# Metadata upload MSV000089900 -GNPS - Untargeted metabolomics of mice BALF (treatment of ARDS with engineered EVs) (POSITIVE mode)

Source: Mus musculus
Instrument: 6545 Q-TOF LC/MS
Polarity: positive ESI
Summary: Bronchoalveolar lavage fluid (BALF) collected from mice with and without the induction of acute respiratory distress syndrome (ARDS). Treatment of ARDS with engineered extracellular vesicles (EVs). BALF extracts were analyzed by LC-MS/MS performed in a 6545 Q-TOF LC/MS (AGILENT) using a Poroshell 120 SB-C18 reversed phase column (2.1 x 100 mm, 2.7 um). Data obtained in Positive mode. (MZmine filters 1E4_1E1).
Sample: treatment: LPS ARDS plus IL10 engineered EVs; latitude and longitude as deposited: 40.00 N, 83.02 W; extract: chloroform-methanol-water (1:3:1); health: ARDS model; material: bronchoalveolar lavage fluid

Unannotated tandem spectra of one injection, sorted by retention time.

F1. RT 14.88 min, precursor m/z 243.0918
85.066 ... 14
135.106 ... 10
153.124 ... 13
155.103 ... 18
197.083 ... 38
210.832 ... 7
210.977 ... 6
224.998 ... 7
225.185 ... 100
227.084 ... 29
243.094 ... 91

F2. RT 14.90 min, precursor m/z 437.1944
127.112 ... 1
249.180 ... 2
327.246 ... 1
357.239 ... 1
375.403 ... 2
391.138 ... 1
391.288 ... 2
392.283 ... 3
392.987 ... 4
405.153 ... 2
405.223 ... 1
406.005 ... 1
418.893 ... 1
437.194 ... 100

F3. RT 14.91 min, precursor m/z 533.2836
69.067 ... 2
188.102 ... 1
194.998 ... 1
221.138 ... 1
265.166 ... 1
307.224 ... 1
369.207 ... 1
388.244 ... 1
409.236 ... 2
426.120 ... 1
441.233 ... 1
452.746 ... 2
469.109 ... 1
472.273 ... 1
489.831 ... 1
490.793 ... 1
500.853 ... 1
507.044 ... 1
508.973 ... 2
515.761 ... 1
517.231 ... 2
517.780 ... 1
520.651 ... 1
525.173 ... 2
533.285 ... 100

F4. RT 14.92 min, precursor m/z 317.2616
191.172 ... 1
209.185 ... 5
224.160 ... 3
243.190 ... 2
249.183 ... 19
281.171 ... 4
285.148 ... 6
285.862 ... 2
298.862 ... 2
299.079 ... 3
299.764 ... 1
299.920 ... 1
300.249 ... 1
301.162 ... 4
317.262 ... 100

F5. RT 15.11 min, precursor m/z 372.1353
57.073 ... 7
73.048 ... 16
74.095 ... 48
81.067 ... 40
85.027 ... 11
105.071 ... 11
121.067 ... 74
131.162 ... 100
145.936 ... 5
175.993 ... 48
214.247 ... 23
215.254 ... 17
216.256 ... 38
229.058 ... 50
275.238 ... 18
291.001 ... 35
295.144 ... 33
298.236 ... 7
302.014 ... 53
307.947 ... 10
308.103 ... 85
308.905 ... 69
316.141 ... 12
322.146 ... 14
327.088 ... 34
336.894 ... 13
340.215 ... 37
340.264 ... 27

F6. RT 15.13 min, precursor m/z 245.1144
69.069 ... 29
82.945 ... 40
111.044 ... 21
119.083 ... 14
127.095 ... 19
153.001 ... 24
156.922 ... 26
167.142 ... 24
173.066 ... 38
183.012 ... 100
186.936 ... 8
197.032 ... 18
210.974 ... 16
212.911 ... 29
212.995 ... 20
213.023 ... 21

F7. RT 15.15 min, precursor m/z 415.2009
71.087 ... 9
83.051 ... 4
83.085 ... 5
107.081 ... 4
119.085 ... 100
135.080 ... 11
173.060 ... 5
242.247 ... 6
275.172 ... 8
281.186 ... 6
295.190 ... 20
304.922 ... 6
351.129 ... 73
357.144 ... 11
369.385 ... 16
370.386 ... 13

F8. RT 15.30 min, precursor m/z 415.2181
67.053 ... 5
107.082 ... 4
119.085 ... 22
295.194 ... 100
296.194 ... 5
351.129 ... 25
357.143 ... 11
369.232 ... 11
369.381 ... 4
383.173 ... 4

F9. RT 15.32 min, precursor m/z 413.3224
78.984 ... 97
119.084 ... 60
145.096 ... 84
227.790 ... 57
244.146 ... 100
245.090 ... 15
251.172 ... 21
271.074 ... 88
323.177 ... 30
340.026 ... 18
366.907 ... 51
395.901 ... 19

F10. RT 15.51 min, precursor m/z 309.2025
71.083 ... 8
89.056 ... 10
113.057 ... 8
129.051 ... 13
164.872 ... 8
191.035 ... 5
205.158 ... 9
212.920 ... 6
216.916 ... 17
224.042 ... 12
226.906 ... 6
230.938 ... 5
234.970 ... 6
244.895 ... 6
244.993 ... 11
245.057 ... 3
253.088 ... 8
258.917 ... 5
264.863 ... 6
265.015 ... 6
266.165 ... 7
271.156 ... 4
278.029 ... 12
282.277 ... 4
284.272 ... 4
291.180 ... 10
291.202 ... 7
309.203 ... 100

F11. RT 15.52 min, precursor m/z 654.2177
67.012 ... 8
80.946 ... 7
89.058 ... 39
163.042 ... 20
164.046 ... 20
207.064 ... 24
208.068 ... 100
213.113 ... 29
244.199 ... 7
249.111 ... 10
311.199 ... 25
333.331 ... 8
365.135 ... 17
386.191 ... 19
391.372 ... 32
414.994 ... 10
416.198 ... 31
442.059 ... 20
444.965 ... 18
484.117 ... 8
512.955 ... 7
514.547 ... 10
554.219 ... 7
610.099 ... 47
614.286 ... 29
622.083 ... 9
635.647 ... 10
638.338 ... 15

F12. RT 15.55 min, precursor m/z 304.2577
80.946 ... 15
117.979 ... 72
118.023 ... 4
131.084 ... 36
133.102 ... 17
139.054 ... 58
148.966 ... 6
194.882 ... 18
212.237 ... 43
219.173 ... 9
230.921 ... 37
242.976 ... 23
245.906 ... 25
254.160 ... 19
256.226 ... 27
272.889 ... 31
272.969 ... 28
272.984 ... 21
275.136 ... 30
287.132 ... 22
304.254 ... 100
